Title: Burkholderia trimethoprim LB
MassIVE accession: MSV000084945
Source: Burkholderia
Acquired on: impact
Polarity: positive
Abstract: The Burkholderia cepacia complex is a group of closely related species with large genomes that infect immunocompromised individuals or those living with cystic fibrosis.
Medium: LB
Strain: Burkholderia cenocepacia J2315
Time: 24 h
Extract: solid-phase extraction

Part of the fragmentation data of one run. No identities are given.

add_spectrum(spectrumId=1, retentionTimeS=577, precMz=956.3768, ms2=[(244.129,100),(908.370,88),(469.128,51),(441.134,51),(909.374,39),(328.050,25),(910.369,14),(245.132,12),(665.249,11),(442.136,10),(470.132,10),(440.251,8),(147.077,8),(342.066,7),(471.127,6),(443.130,6),(329.054,5),(229.155,4),(70.065,3),(169.134,3)])

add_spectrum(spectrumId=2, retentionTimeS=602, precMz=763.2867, ms2=[(763.284,100),(507.144,86),(394.059,42),(422.054,39),(508.148,25),(344.081,24),(509.142,11),(392.276,9),(229.154,9),(423.059,8),(535.138,8),(395.062,8),(424.052,5),(396.058,4),(70.065,4),(345.083,3),(276.018,3),(393.279,2)])

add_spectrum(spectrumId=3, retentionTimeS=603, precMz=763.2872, ms2=[(392.277,100),(763.284,38),(507.144,36),(393.280,25),(394.060,17),(422.056,15),(508.148,10),(344.080,9),(509.142,5),(229.155,4),(395.064,4),(423.059,3),(394.283,3),(535.138,3),(396.059,2),(424.053,2),(70.065,2),(345.084,1),(276.018,1)])

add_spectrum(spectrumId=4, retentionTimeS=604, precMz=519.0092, ms2=[(261.007,100),(199.025,26),(227.019,18),(211.997,13),(471.003,11),(245.984,10),(263.002,10),(262.010,9),(409.977,8),(213.002,5)])

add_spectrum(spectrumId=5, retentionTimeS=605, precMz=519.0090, ms2=[(261.007,100),(199.025,26),(227.020,17),(211.997,13),(262.010,9),(409.978,8),(471.005,8),(263.003,7),(245.985,7),(213.003,4),(425.002,4)])

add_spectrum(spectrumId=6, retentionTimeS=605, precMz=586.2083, ms2=[(330.065,100),(586.206,75),(443.149,36),(344.080,23),(358.060,14),(331.069,14),(444.154,9),(332.062,9),(471.143,6),(261.008,5),(445.145,4),(345.086,4),(346.076,3),(276.018,3),(282.062,3),(179.016,2)])

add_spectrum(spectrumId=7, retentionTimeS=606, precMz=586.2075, ms2=[(330.065,100),(586.205,76),(443.149,38),(344.080,24),(331.067,16),(358.060,14),(332.062,10),(444.152,8),(471.142,7),(261.006,5),(345.084,4),(445.145,4),(359.063,3),(346.078,3),(282.061,2),(227.020,2),(276.018,2)])

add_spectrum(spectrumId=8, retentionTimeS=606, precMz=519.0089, ms2=[(261.007,100),(199.024,24),(227.019,21),(211.996,12),(262.009,11),(409.976,9),(245.984,9),(471.005,9),(263.003,8),(213.003,4),(425.001,4)])

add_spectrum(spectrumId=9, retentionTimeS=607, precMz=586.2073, ms2=[(330.065,100),(586.206,82),(443.149,36),(344.081,22),(331.067,18),(358.060,12),(332.064,10),(444.152,9),(471.143,6),(345.084,5),(445.147,4),(261.007,4)])

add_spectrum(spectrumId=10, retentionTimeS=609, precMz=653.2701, ms2=[(653.269,100),(429.134,46),(330.065,25),(430.136,10),(431.130,7),(358.060,7),(245.113,5),(332.063,3),(331.067,3),(457.129,3),(588.749,2)])

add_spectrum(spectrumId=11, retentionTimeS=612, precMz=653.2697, ms2=[(653.269,100),(429.134,49),(330.066,25),(430.136,11),(245.113,8),(431.132,7),(358.061,7),(131.118,7),(331.069,5),(457.130,4),(200.140,4),(332.062,4),(419.993,3),(70.065,2)])

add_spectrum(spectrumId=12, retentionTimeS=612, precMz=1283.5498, ms2=[(1283.551,100),(827.430,40),(457.129,33),(583.325,30),(429.135,17),(828.433,17),(1039.443,14),(330.065,12),(455.266,10),(1040.447,8),(584.328,8),(911.386,7),(458.131,6),(459.126,4),(1041.447,4),(912.389,3),(430.137,3),(798.305,3),(829.438,3),(456.269,3),(342.182,3),(554.183,2),(555.329,2),(331.068,2),(431.132,2),(245.114,2),(373.171,2),(427.270,2)])

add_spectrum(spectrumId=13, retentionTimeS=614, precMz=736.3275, ms2=[(230.114,100),(736.325,21),(70.065,21),(231.117,15),(337.226,10),(183.148,9),(443.148,8),(213.086,7),(594.325,6),(471.141,6),(133.060,4)])

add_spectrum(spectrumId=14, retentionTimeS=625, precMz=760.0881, ms2=[(760.085,100),(499.111,19),(561.076,15),(529.103,13),(503.089,12),(712.083,11),(618.092,10),(466.129,6),(531.086,5),(590.099,5),(562.080,5),(485.133,5),(465.122,5),(500.115,5),(483.079,5),(713.085,4),(484.086,4),(665.086,3),(530.106,3),(632.110,3),(622.070,3),(518.108,3),(482.105,3)])

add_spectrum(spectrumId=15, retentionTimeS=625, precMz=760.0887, ms2=[(760.086,100),(499.112,27),(561.076,20),(529.104,20),(503.087,17),(712.085,13),(618.094,12),(485.133,9),(483.080,8),(466.131,8),(500.115,8),(484.086,8),(531.087,7),(465.121,7),(590.101,7),(530.107,6),(562.081,6),(501.101,5),(514.076,4),(513.072,4),(471.115,4),(504.090,4),(713.088,4),(517.104,4),(632.109,3),(563.072,3),(619.096,3),(622.070,3)])

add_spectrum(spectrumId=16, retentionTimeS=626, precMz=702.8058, ms2=[(702.804,100),(429.134,37),(330.066,13),(430.136,9),(431.131,8),(653.273,7),(653.768,5)])

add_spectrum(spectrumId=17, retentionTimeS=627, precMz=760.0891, ms2=[(760.087,100),(499.112,19),(561.076,15),(529.102,14),(503.089,12),(712.084,9),(618.096,7),(485.132,6),(466.133,6),(483.082,5),(500.116,5),(590.098,4)])

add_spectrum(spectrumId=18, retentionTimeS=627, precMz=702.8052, ms2=[(702.804,100),(429.135,49),(330.066,17),(430.138,11),(431.134,6),(344.184,6),(457.129,5),(358.061,5),(653.269,4),(331.069,3),(70.065,3),(653.770,3),(227.102,3)])

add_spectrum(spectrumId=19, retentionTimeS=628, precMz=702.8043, ms2=[(702.802,100),(429.134,53),(330.065,19),(430.136,13),(344.182,7),(431.131,6),(358.061,6),(457.129,5),(653.270,4),(653.771,4),(331.069,3),(332.061,2),(691.811,2),(227.102,2),(654.271,2),(432.137,2),(458.131,2),(70.065,2),(692.313,2),(345.184,1),(199.108,1)])

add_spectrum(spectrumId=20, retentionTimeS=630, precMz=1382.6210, ms2=[(1382.618,100),(926.497,27),(583.324,26),(457.128,21),(1039.443,16),(927.499,13),(1040.446,9),(584.327,8),(429.133,7),(455.265,6),(911.384,6),(330.065,5),(458.131,5),(1041.444,5),(472.241,5),(798.303,3),(928.502,3),(912.389,3),(554.181,3),(459.126,3),(456.269,2),(344.181,2),(555.329,2),(799.308,2),(585.330,2),(454.229,2),(473.244,1),(430.136,1)])

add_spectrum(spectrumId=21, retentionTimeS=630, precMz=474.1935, ms2=[(474.193,100),(330.066,14),(70.065,12),(72.081,12),(429.134,9),(405.133,5)])

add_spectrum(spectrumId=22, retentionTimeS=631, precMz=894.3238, ms2=[(491.149,100),(894.321,85),(378.065,31),(492.151,26),(406.060,24),(233.128,17),(519.144,13),(493.147,12),(344.081,12),(261.123,11),(379.068,6),(279.133,5),(407.064,5),(520.148,4),(116.070,4),(234.133,3),(376.186,3),(408.058,3),(380.063,2),(341.185,2),(70.065,2),(136.076,2),(521.143,2),(345.083,2),(262.127,2),(779.256,2),(494.149,1),(276.018,1)])

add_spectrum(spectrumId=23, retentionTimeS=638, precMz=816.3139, ms2=[(429.134,100),(816.312,65),(263.139,65),(330.065,53),(360.192,50),(430.136,23),(358.060,12),(431.132,11),(361.195,10),(264.142,8),(331.068,8),(70.065,7),(457.129,7),(332.062,5),(195.114,4),(126.055,4),(458.130,2),(359.063,2),(98.060,2),(360.056,2),(167.118,2),(166.086,1),(213.123,1),(362.196,1),(459.126,1),(279.171,1)])

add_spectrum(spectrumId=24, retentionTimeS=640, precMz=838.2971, ms2=[(838.292,100),(229.154,16),(691.227,12),(374.161,10),(439.290,6),(402.155,5),(481.244,5)])

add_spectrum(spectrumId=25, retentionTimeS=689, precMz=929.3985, ms2=[(929.394,100),(429.133,92),(473.275,55),(330.065,41),(376.224,23),(430.136,20),(457.129,17),(474.280,15),(245.128,13),(431.132,10),(358.060,7),(279.170,7),(120.081,7),(126.055,6),(217.133,6),(360.194,6),(331.068,6),(195.114,5)])

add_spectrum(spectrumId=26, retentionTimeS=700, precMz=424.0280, ms2=[(107.060,100),(424.028,38),(80.049,17),(108.064,8),(135.056,4)])

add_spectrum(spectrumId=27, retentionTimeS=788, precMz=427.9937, ms2=[(261.007,100),(199.025,39),(227.020,24),(211.996,23),(245.984,13),(262.011,11),(263.004,7),(213.003,6),(214.012,5),(144.065,4),(171.030,4),(228.022,4),(200.027,3),(123.025,3),(217.988,2),(246.986,2),(98.061,2),(162.077,2),(124.035,2),(184.001,2)])

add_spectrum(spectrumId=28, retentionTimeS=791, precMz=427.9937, ms2=[(261.007,100),(199.025,40),(227.019,25),(211.996,24),(245.984,17),(262.010,12),(263.003,8),(213.002,6),(214.011,5),(171.030,5),(200.028,4),(228.022,3),(123.027,3),(201.020,2),(184.002,2),(230.960,2),(217.988,2),(246.986,2),(138.049,2),(233.012,1),(124.034,1),(229.016,1),(185.008,1)])

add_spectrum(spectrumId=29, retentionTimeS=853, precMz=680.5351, ms2=[(353.266,100),(350.258,51),(515.395,24),(350.760,22),(115.086,17),(354.270,16),(515.897,15),(231.143,8),(351.300,6),(516.399,5),(351.261,5),(369.312,5),(352.287,3),(116.071,2),(387.243,2),(70.065,2),(333.291,1),(370.315,1),(159.077,1),(313.274,1),(359.264,1),(351.761,1),(516.898,1),(352.257,1),(133.097,1)])

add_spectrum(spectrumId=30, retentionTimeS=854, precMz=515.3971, ms2=[(350.257,100),(350.759,42),(231.143,40),(515.395,37),(112.028,31),(223.049,21),(295.195,16),(387.241,16),(131.001,13),(313.204,13),(351.260,10),(331.215,7),(85.101,5),(95.086,5),(240.148,4),(313.274,4),(296.197,3),(405.253,3),(109.101,3),(314.209,3),(71.085,3),(97.101,3),(121.033,2),(83.085,2)])
